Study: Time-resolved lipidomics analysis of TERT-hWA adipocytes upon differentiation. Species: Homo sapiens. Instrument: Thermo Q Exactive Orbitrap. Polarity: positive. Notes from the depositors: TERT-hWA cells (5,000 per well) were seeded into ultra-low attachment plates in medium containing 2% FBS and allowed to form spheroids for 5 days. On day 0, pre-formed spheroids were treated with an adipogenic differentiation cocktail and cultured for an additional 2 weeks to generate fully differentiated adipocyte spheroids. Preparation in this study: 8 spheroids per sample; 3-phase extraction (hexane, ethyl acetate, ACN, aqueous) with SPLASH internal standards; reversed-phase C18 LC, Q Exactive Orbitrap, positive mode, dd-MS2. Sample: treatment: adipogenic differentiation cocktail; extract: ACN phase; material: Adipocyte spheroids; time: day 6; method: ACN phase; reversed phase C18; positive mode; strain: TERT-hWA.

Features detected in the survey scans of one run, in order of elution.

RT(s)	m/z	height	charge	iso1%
46	292.212	3.8e5	-	-
46	308.207	3.0e5	-	-
46	330.189	2.9e5	-	-
46	279.177	2.8e5	-	-
46	608.386	2.6e5	-	-
46	284.185	2.4e5	-	-
48	292.110	4.5e7	1	17
48	268.191	1.3e6	-	-
48	300.202	1.1e6	-	-
48	289.126	9.2e5	-	-
48	344.228	8.9e5	-	-
48	388.254	8.2e5	-	-
48	256.176	6.5e5	-	-
48	476.307	6.2e5	-	-
48	333.152	5.5e5	-	-
48	520.333	4.8e5	-	-
48	280.174	4.7e5	-	-
48	283.176	4.5e5	-	-
48	259.115	3.9e5	-	-
48	310.913	3.6e5	-	-
48	378.901	2.7e5	-	-
48	446.888	2.1e5	-	-
48	453.344	1.6e5	-	-
51	261.075	4.0e6	-	-
51	273.168	3.1e6	1	11
51	358.122	2.5e6	1	20
51	267.157	1.7e6	1	15
51	301.141	5.8e5	1	16
51	257.136	5.6e5	-	-
51	283.152	4.1e5	-	-
51	259.152	3.7e5	-	-
51	308.105	3.7e5	-	-
51	286.127	3.6e5	-	-
51	309.167	3.5e5	-	-
51	335.125	3.0e5	-	-
51	351.100	2.4e5	-	-
51	251.126	2.4e5	-	-
51	253.141	2.3e5	-	-
51	295.152	2.2e5	-	-
51	284.207	2.1e5	-	-
